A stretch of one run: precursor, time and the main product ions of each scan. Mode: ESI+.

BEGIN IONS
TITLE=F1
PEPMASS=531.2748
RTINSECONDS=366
531.275 25
411.179 3
397.200 7
263.128 12
133.065 11
120.089 10
119.086 100
118.087 4
END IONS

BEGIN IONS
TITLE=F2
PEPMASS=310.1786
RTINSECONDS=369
310.178 100
308.104 12
295.236 9
263.081 9
261.036 11
260.095 9
260.023 9
250.021 16
245.994 13
245.005 11
240.139 10
237.076 12
237.035 5
216.151 10
213.063 8
206.013 14
183.983 14
182.921 10
END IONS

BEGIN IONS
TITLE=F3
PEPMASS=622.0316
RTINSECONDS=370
622.029 100
620.377 3
568.460 3
565.941 3
558.021 3
548.434 3
540.003 12
538.911 3
483.198 3
477.982 3
475.998 3
458.003 3
455.979 4
413.980 9
393.969 5
374.973 3
356.963 4
331.005 3
291.938 3
290.934 4
289.950 4
287.948 4
252.943 4
247.936 4
245.937 7
208.931 3
205.965 5
194.925 3
END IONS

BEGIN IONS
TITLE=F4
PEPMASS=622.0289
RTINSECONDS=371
622.032 100
577.821 3
559.013 3
552.462 2
540.005 10
510.538 4
477.986 6
475.997 5
474.997 2
455.985 4
391.976 3
339.981 3
333.948 2
331.955 7
295.008 2
292.003 2
290.931 2
289.944 2
285.953 3
269.939 2
263.928 3
252.935 2
246.922 5
245.941 7
229.918 4
206.971 2
205.918 2
149.001 3
END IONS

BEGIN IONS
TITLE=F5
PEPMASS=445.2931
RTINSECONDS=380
445.295 100
443.241 4
418.243 3
414.092 4
413.690 3
412.982 4
396.887 3
387.292 4
387.213 5
370.191 3
365.290 4
345.988 3
338.273 4
327.158 3
323.895 3
319.670 4
304.130 3
295.134 3
283.096 2
278.974 3
261.186 3
240.149 4
237.979 3
205.028 3
177.107 2
173.133 3
165.027 3
107.087 3
END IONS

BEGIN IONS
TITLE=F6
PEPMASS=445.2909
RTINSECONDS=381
445.289 100
410.832 8
402.352 7
397.222 17
389.185 8
351.191 7
346.084 6
337.146 11
334.074 8
328.154 6
312.262 7
303.127 7
287.107 7
267.189 7
229.072 11
214.083 7
212.154 8
202.951 7
194.998 8
190.956 8
189.169 8
169.109 6
163.147 7
161.023 9
155.002 8
150.980 7
129.074 11
98.071 6
END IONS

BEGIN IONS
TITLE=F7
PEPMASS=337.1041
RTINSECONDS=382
337.103 100
335.220 67
330.960 7
329.724 9
329.656 10
324.024 11
321.912 7
314.122 10
313.183 10
305.099 12
300.692 14
299.241 10
286.979 6
275.021 8
264.978 11
262.051 8
241.945 7
237.016 14
223.981 9
223.114 6
198.987 9
197.075 9
173.131 10
157.099 11
149.940 9
123.076 6
121.096 6
93.068 10
END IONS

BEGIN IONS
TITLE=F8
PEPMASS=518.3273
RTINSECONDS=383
518.326 63
507.506 4
495.259 5
474.798 6
465.203 4
431.248 8
413.245 4
388.090 5
385.453 4
377.831 4
365.193 4
357.287 6
345.806 5
345.110 5
341.165 5
335.259 13
249.001 4
223.050 7
221.081 5
207.022 5
205.021 4
184.073 100
155.011 4
149.015 5
136.931 4
133.100 8
129.015 4
125.000 22
END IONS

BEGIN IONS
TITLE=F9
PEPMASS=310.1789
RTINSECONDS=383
310.176 100
308.174 8
297.110 11
294.212 9
283.124 8
272.155 9
271.160 7
270.015 9
267.133 11
264.080 15
259.284 9
254.144 10
241.021 9
237.134 6
235.155 17
235.096 10
217.156 9
212.113 12
201.021 13
199.855 5
185.142 8
151.034 7
135.117 17
134.042 14
131.004 11
95.086 12
85.065 9
END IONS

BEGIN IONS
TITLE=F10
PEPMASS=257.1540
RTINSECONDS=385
255.151 12
246.152 100
245.808 14
243.136 11
243.079 16
237.139 15
234.128 22
225.135 46
217.077 10
216.128 11
203.059 11
196.111 18
195.091 13
192.114 10
184.983 19
179.113 14
178.042 13
171.087 11
166.863 9
147.118 13
134.110 11
134.009 10
132.981 10
131.000 12
121.084 12
119.084 10
119.017 17
91.053 14
END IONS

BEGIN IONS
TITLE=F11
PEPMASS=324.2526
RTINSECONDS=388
324.253 100
303.286 5
300.865 7
297.996 5
285.971 5
280.971 4
279.145 13
278.976 5
277.175 6
267.098 4
245.994 3
240.900 6
237.906 5
235.159 5
224.057 5
213.028 5
211.149 6
205.989 8
203.005 6
197.986 5
181.040 6
172.947 4
166.107 8
149.132 7
123.038 3
105.068 10
95.015 7
END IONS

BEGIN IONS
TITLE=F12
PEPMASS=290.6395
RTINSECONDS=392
271.208 29
250.941 42
249.026 26
246.989 31
243.014 32
242.191 36
240.102 100
198.975 33
190.959 24
189.127 26
188.992 21
184.077 99
159.044 36
156.994 31
154.938 22
140.060 23
136.936 44
135.078 24
128.007 35
125.000 45
112.991 46
104.108 56
89.062 29
88.031 42
END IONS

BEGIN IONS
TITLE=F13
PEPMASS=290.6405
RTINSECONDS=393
266.139 43
254.134 100
252.101 43
249.190 35
244.202 76
226.006 35
217.094 59
216.975 55
190.972 39
187.029 47
184.075 94
171.065 65
167.023 35
163.018 31
162.033 55
158.015 61
149.008 37
135.970 49
125.000 82
118.915 45
115.052 73
107.071 31
104.110 84
97.063 65
91.054 61
90.975 63
90.042 65
86.101 59
END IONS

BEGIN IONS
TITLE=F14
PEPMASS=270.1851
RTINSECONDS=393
270.185 100
246.934 18
240.144 11
239.196 12
235.208 19
230.146 11
226.130 16
222.124 17
211.133 12
210.140 20
204.980 13
192.064 21
177.010 15
162.979 13
157.046 24
134.970 12
131.002 14
111.115 18
111.082 14
84.079 16
83.084 19
END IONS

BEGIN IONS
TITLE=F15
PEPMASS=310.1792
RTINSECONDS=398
310.180 100
308.240 8
294.978 6
293.251 6
284.960 6
276.147 5
274.099 7
272.074 11
271.272 12
270.018 8
268.962 8
267.101 10
259.198 11
251.199 6
246.986 6
242.184 16
240.097 5
227.007 9
216.972 9
213.980 7
205.020 9
196.102 10
193.994 6
147.117 7
94.942 13
81.069 21
79.052 13
END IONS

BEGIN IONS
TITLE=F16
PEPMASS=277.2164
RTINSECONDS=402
277.219 100
259.202 6
232.975 6
213.911 7
195.142 9
193.044 8
185.124 5
167.022 6
161.131 6
160.126 6
158.041 12
154.943 7
149.134 6
145.106 8
136.929 8
136.115 10
135.112 16
132.009 6
129.072 7
121.099 18
120.098 8
119.081 7
107.086 9
97.100 5
93.068 14
83.049 8
81.069 7
79.055 15
END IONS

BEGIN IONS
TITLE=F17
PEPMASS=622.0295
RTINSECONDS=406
622.030 100
620.291 5
619.289 13
560.520 4
560.202 3
558.019 5
540.004 4
539.971 3
462.172 3
393.971 3
361.277 10
352.961 3
331.962 3
291.943 4
289.947 3
287.950 4
285.949 3
283.022 7
274.942 3
264.264 4
247.939 6
245.932 3
245.226 4
243.935 3
195.001 3
182.969 3
165.094 4
119.087 3
END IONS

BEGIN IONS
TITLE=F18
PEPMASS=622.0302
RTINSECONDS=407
622.030 100
620.284 6
620.234 5
619.286 18
603.258 3
559.017 3
540.007 5
537.442 3
520.335 3
490.710 3
475.995 4
456.023 3
415.970 3
361.276 11
361.208 3
350.958 4
336.954 3
333.165 3
311.958 4
291.941 4
287.243 3
269.225 3
265.947 3
245.939 3
242.927 3
165.090 3
147.118 4
139.976 3
END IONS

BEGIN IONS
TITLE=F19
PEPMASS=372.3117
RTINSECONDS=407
372.314 100
370.270 17
351.183 8
348.938 6
337.200 8
336.325 9
330.203 6
315.948 6
315.187 6
314.249 7
314.069 6
313.234 15
310.259 7
280.144 14
270.073 13
267.157 6
266.072 8
264.963 11
259.125 8
255.126 6
215.137 10
211.208 7
203.058 6
201.037 11
174.220 6
170.931 6
135.115 7
85.027 39
END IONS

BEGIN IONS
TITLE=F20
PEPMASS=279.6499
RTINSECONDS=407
273.014 22
268.166 21
257.152 19
256.155 25
240.100 56
227.122 18
220.141 24
198.919 19
185.073 23
184.956 19
184.071 100
180.913 18
172.959 24
167.077 18
167.002 18
162.943 22
161.140 20
154.945 36
149.129 26
148.124 26
136.906 18
124.996 20
123.119 23
119.092 23
118.919 43
104.105 49
95.086 18
77.040 24
END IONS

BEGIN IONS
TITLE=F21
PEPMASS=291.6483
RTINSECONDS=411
285.077 30
275.207 42
258.042 29
255.228 63
252.167 33
241.893 30
240.103 91
238.086 33
228.979 92
221.116 100
216.954 30
216.060 32
211.071 38
184.069 85
184.041 39
181.016 30
180.959 33
154.934 67
151.987 30
151.081 38
147.075 29
141.161 28
141.094 33
133.088 40
121.067 40
106.049 65
91.054 39
88.038 90
END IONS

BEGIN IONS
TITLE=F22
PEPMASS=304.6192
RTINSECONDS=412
285.173 48
261.095 60
259.142 44
241.106 66
228.978 95
223.012 50
215.052 56
210.971 92
210.258 47
210.083 45
208.978 73
205.802 47
204.049 58
184.072 95
180.964 56
175.145 45
172.951 55
154.937 90
137.135 44
136.932 100
133.102 56
124.999 79
110.103 42
105.068 68
104.106 45
100.123 71
88.040 85
81.071 44
END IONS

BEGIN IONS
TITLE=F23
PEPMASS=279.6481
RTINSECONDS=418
261.220 26
240.104 36
237.181 12
228.977 14
223.163 14
216.982 46
210.963 27
198.969 30
192.954 13
184.074 100
180.957 30
167.051 19
162.944 14
154.941 22
149.018 12
130.998 20
124.999 36
123.119 23
118.920 20
112.993 38
109.103 20
105.108 22
104.106 45
95.081 15
93.068 19
82.074 13
81.067 26
77.037 14
END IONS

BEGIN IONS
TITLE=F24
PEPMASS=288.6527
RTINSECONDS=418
283.997 12
270.964 13
270.039 11
256.095 13
256.005 15
255.768 16
254.960 15
250.118 13
240.102 46
236.922 14
235.882 16
232.956 12
228.977 21
211.067 12
184.076 100
182.031 15
167.038 14
154.942 24
136.930 20
131.159 13
131.002 11
124.998 14
119.085 14
118.919 23
112.992 14
109.104 11
104.108 22
104.084 11
END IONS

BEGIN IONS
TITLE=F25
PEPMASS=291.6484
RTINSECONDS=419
255.129 16
244.130 16
240.099 38
236.983 14
210.970 33
198.967 17
198.946 15
189.055 19
186.074 18
184.073 100
180.962 30
176.963 13
172.950 14
169.037 16
166.983 13
166.066 16
162.953 19
154.941 46
149.006 13
125.000 31
118.923 17
107.081 15
104.108 70
93.065 16
87.097 22
85.102 24
85.064 17
79.051 29
END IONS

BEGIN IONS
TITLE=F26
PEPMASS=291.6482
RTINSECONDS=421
290.144 32
283.144 100
276.205 43
273.021 39
268.118 30
262.115 27
258.044 31
254.996 32
245.102 35
228.076 31
216.981 59
210.970 28
205.052 34
202.993 42
192.954 46
184.075 39
180.959 35
178.052 47
174.952 28
163.020 31
149.009 43
146.102 32
144.082 46
140.999 53
136.930 65
104.105 38
95.090 36
80.057 39
END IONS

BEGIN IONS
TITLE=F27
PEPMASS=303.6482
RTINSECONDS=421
284.291 29
281.010 61
263.091 51
255.000 37
244.738 46
240.110 59
239.184 36
238.948 25
231.210 32
212.221 44
198.966 32
194.058 31
190.953 29
184.079 36
181.966 44
168.984 53
163.018 25
162.945 37
154.955 46
149.014 42
133.103 47
131.083 56
129.072 32
109.106 75
104.108 100
103.068 31
95.084 29
88.022 39
END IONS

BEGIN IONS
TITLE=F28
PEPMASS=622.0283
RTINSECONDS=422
622.028 100
601.411 2
597.769 3
555.145 3
540.000 11
521.334 2
507.504 3
477.989 2
457.981 2
455.994 3
413.977 5
411.011 3
393.973 3
382.242 3
342.083 2
332.938 5
298.919 3
290.923 4
289.943 4
287.948 3
274.928 4
247.932 2
221.117 3
210.969 4
206.966 3
185.025 2
180.017 2
144.039 3
END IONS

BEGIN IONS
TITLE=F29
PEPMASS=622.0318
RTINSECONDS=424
622.031 100
620.276 3
604.161 3
579.259 3
543.343 3
540.006 13
529.796 3
517.707 4
477.988 6
475.999 4
453.215 3
416.983 3
393.972 6
388.848 3
367.111 3
351.959 5
331.959 4
288.932 4
250.915 3
246.912 5
244.908 3
224.938 3
216.977 3
212.919 7
188.067 4
184.078 5
147.988 3
104.107 12
END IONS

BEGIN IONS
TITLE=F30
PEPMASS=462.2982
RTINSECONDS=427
462.301 100
438.922 5
434.748 5
424.262 4
409.746 4
403.214 4
401.272 4
399.420 5
389.269 5
387.151 4
382.901 5
369.140 7
339.996 4
309.309 5
308.297 18
305.705 6
291.287 8
290.285 37
279.161 5
267.098 5
182.057 4
173.023 4
162.028 5
135.118 5
127.112 4
123.120 6
107.085 4
83.087 6
END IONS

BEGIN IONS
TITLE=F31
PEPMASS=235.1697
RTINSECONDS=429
235.168 100
231.937 10
180.115 11
179.105 11
167.014 10
164.086 10
139.936 5
131.085 7
121.103 7
113.095 7
111.116 8
END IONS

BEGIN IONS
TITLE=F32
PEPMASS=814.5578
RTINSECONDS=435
520.332 5
519.326 22
518.323 100
460.254 8
459.250 37
313.275 5
146.982 5
104.107 11
END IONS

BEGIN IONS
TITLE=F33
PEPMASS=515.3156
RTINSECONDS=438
515.317 78
479.334 4
478.335 9
475.133 4
467.214 5
460.263 14
459.249 100
457.686 3
446.918 4
444.702 3
439.186 4
374.702 5
338.650 3
334.967 3
313.374 4
313.272 29
303.112 5
242.281 4
212.054 6
198.968 5
184.072 7
163.016 6
146.982 10
115.014 3
105.108 5
104.106 43
87.103 4
86.096 13
END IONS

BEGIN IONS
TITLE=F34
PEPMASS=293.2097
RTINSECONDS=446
293.207 100
289.995 11
278.219 7
277.211 28
277.184 14
277.161 7
262.158 8
223.176 9
221.115 7
221.081 10
203.099 7
197.040 10
196.990 8
193.000 8
184.073 8
180.158 13
179.144 19
176.979 10
163.085 10
161.090 25
151.099 8
143.084 9
135.114 8
131.083 8
108.093 6
93.068 8
82.075 11
79.044 7
END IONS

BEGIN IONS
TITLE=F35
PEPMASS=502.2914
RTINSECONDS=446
502.286 96
499.776 6
499.305 16
498.503 6
476.212 7
475.204 11
461.257 7
460.248 14
459.246 100
441.251 13
409.291 8
398.915 7
375.951 7
358.208 6
340.226 6
339.283 18
313.252 5
311.232 8
281.144 6
268.877 5
258.930 8
228.983 8
191.086 5
176.995 15
149.015 6
146.001 5
136.113 5
108.091 6
END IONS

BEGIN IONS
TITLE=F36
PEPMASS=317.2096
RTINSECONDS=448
317.212 100
312.252 4
311.942 7
299.740 8
290.175 10
287.009 8
281.243 5
277.204 3
266.121 9
262.152 6
259.100 6
253.196 5
252.909 4
247.090 7
201.079 8
187.148 8
168.987 5
151.067 6
149.050 9
143.087 3
138.966 6
133.051 8
END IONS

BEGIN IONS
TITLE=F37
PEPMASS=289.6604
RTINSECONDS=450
274.018 16
270.715 10
260.083 10
258.099 12
256.004 25
255.941 12
255.052 11
254.995 12
254.019 12
241.993 13
240.098 100
240.057 13
233.925 10
217.033 10
199.073 11
199.042 12
184.076 73
180.961 11
176.028 11
165.017 10
139.032 10
135.114 10
104.106 28
97.100 23
95.086 14
86.950 12
78.047 11
END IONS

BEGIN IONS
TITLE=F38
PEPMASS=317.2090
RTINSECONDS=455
317.211 100
315.161 5
314.190 4
299.087 4
298.311 4
294.679 4
288.288 4
277.219 2
253.245 6
248.016 3
244.267 3
228.978 3
217.010 5
211.965 2
205.125 4
191.001 4
171.117 3
170.934 2
160.115 4
150.013 6
149.013 6
140.148 4
83.084 5
END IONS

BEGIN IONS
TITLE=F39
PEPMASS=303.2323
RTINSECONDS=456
303.235 100
290.164 17
284.262 13
280.137 13
271.128 17
263.138 13
244.262 18
240.101 24
205.029 15
197.134 25
194.779 14
191.107 14
183.121 19
175.148 17
169.104 14
167.027 14
157.102 16
156.181 17
142.077 16
133.099 25
132.098 13
131.101 18
131.079 28
129.074 16
105.071 25
97.067 15
93.065 21
81.069 15
END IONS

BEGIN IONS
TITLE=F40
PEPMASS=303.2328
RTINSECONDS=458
303.235 100
296.130 25
279.897 25
278.110 25
274.081 25
271.090 24
262.934 22
244.265 38
242.248 24
240.134 20
230.979 20
229.025 35
228.981 29
226.267 36
215.972 39
210.974 30
202.152 23
198.971 52
175.144 22
175.114 47
149.012 19
143.084 25
131.049 21
107.088 19
102.053 29
95.083 25
91.059 26
83.081 35
END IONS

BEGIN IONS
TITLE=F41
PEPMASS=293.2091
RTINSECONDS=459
293.208 100
277.221 10
273.073 6
268.904 10
267.093 6
257.042 6
245.109 8
240.101 5
237.232 6
228.978 8
210.002 11
206.936 6
173.045 5
163.139 8
152.045 8
149.020 8
121.093 7
END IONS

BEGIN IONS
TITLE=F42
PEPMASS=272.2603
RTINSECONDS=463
272.262 100
266.915 7
259.069 6
255.218 7
254.246 11
244.266 38
242.195 5
217.194 6
214.162 5
210.966 7
208.999 6
188.949 7
178.123 7
167.016 7
154.090 10
90.055 5
89.056 7
END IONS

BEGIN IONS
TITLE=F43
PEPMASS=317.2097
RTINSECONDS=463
317.210 100
304.166 5
298.254 6
295.218 5
290.126 8
289.921 8
283.815 10
281.249 4
278.167 7
263.870 5
263.236 10
259.104 6
254.251 6
247.990 6
246.022 5
241.290 4
228.864 5
218.995 4
217.986 7
198.965 5
196.937 5
190.930 4
184.074 8
183.132 6
149.062 11
149.028 6
126.135 8
105.045 9
END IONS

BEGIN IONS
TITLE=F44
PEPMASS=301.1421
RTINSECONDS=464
301.143 100
299.118 5
283.194 5
280.105 5
273.167 9
244.081 5
241.099 7
240.102 11
227.101 6
217.959 5
212.051 7
207.189 6
207.170 5
200.993 5
197.087 6
185.156 5
184.074 5
182.916 6
181.163 12
178.959 5
175.131 5
166.138 6
163.144 5
159.007 5
141.066 5
125.132 5
119.092 6
109.099 5
END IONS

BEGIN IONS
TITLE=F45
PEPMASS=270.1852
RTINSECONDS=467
270.187 100
254.249 8
249.167 3
248.970 3
246.736 4
244.263 9
243.196 15
242.191 52
242.027 3
226.125 4
215.163 4
214.160 25
208.212 3
200.142 21
199.131 5
198.947 4
198.134 5
186.947 3
186.128 3
185.121 9
185.101 6
184.111 28
172.114 7
171.093 3
167.025 3
161.067 3
157.085 4
156.970 3
END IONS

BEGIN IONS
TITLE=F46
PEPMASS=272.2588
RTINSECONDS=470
272.261 100
269.828 6
269.117 9
268.979 4
262.016 10
255.262 9
255.180 4
254.251 53
253.219 5
252.769 8
246.024 5
245.268 23
244.261 77
233.013 4
231.031 5
226.256 6
224.108 6
222.194 7
215.947 6
211.133 9
210.114 4
205.067 9
190.969 7
172.120 7
135.001 5
133.066 6
117.070 6
99.020 7
END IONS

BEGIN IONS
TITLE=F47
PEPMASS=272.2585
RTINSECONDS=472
272.256 100
263.240 10
257.140 5
255.929 5
254.245 19
250.168 7
249.870 8
247.953 5
245.280 22
244.262 52
242.992 5
231.011 7
228.956 8
223.038 4
202.961 7
190.962 5
172.958 5
150.935 10
149.114 8
END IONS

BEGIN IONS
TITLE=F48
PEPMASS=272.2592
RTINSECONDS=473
272.256 100
270.308 13
257.166 7
256.205 14
255.262 4
254.250 14
251.097 8
247.088 10
245.268 13
244.264 93
244.228 6
241.046 6
240.160 8
227.257 8
226.249 8
211.963 5
END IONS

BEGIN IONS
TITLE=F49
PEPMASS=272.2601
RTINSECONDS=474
272.259 54
263.231 12
256.206 10
255.248 9
254.253 21
248.102 12
245.268 7
244.263 100
239.903 10
235.205 9
230.231 11
229.173 9
228.990 5
227.168 11
223.049 9
217.075 10
199.926 13
177.007 11
172.078 13
133.058 12
END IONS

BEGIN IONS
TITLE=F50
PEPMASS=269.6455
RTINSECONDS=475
267.007 21
261.004 14
254.226 17
244.265 31
233.217 14
233.111 13
232.877 8
232.247 16
226.260 30
216.161 9
215.037 13
214.159 100
213.144 14
212.146 21
190.962 11
186.131 29
184.111 12
172.915 10
141.158 13
136.064 14
115.987 16
115.954 16
END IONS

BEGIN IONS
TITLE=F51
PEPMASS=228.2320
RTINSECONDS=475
228.233 100
226.256 6
222.939 8
208.942 6
196.024 6
187.911 5
172.167 7
163.962 6
160.916 7
156.992 7
151.971 6
142.980 8
139.132 7
135.085 8
133.058 8
129.974 10
116.987 8
115.039 6
112.992 5
83.093 11
END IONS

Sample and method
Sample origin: Mus musculus
Instrument: maXis
Study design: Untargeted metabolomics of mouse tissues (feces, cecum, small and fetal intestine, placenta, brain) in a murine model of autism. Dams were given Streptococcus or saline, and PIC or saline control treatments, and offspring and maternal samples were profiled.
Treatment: control with PIC
Material: small intestine
Title: CalTech murine model autism study
Keywords: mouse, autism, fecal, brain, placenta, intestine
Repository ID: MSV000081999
